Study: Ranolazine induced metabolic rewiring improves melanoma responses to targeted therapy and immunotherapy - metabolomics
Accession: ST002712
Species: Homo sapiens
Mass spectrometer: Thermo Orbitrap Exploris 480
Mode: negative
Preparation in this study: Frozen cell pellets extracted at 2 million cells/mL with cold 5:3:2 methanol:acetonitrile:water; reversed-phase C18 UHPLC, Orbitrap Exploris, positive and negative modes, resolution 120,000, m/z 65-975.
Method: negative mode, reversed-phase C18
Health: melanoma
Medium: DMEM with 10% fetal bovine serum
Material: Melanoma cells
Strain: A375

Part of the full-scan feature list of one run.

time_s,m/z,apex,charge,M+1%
130,301.238,6.4e4,-,-
130,343.212,6.0e4,-,-
130,417.165,5.7e4,-,-
130,407.283,2.9e5,-,-
130,503.163,1.2e5,-,-
130,309.207,1.0e5,-,-
130,93.824,9.8e4,-,-
130,116.972,8.9e4,-,-
130,253.217,6.1e4,-,-
130,385.171,6.0e4,-,-
130,307.078,3.7e5,-,-
130,377.201,1.2e5,-,-
130,561.402,1.2e5,-,-
130,515.265,1.2e5,-,-
130,213.186,1.2e5,-,-
130,631.516,1.1e5,-,-
130,555.318,8.3e4,-,-
130,367.167,7.6e4,-,-
130,401.273,7.2e4,-,-
131,463.328,6.2e5,1,26
131,289.087,3.3e5,-,-
131,225.111,2.7e5,-,-
131,623.967,1.6e5,-,-
131,492.058,1.5e5,-,-
131,565.396,1.4e5,-,-
131,755.448,1.2e5,-,-
131,556.053,1.1e5,-,-
131,375.315,7.4e4,-,-
131,201.077,6.3e4,-,-
131,547.386,6.0e4,-,-
131,367.250,5.7e4,-,-
131,606.001,5.4e5,1,31
131,378.294,2.4e5,-,-
131,297.171,1.2e5,-,-
131,419.329,9.8e4,-,-
131,248.973,5.9e4,-,-
131,277.181,4.0e5,-,-
131,227.202,1.6e5,-,-
131,219.088,1.5e5,-,-
131,642.328,1.3e5,-,-
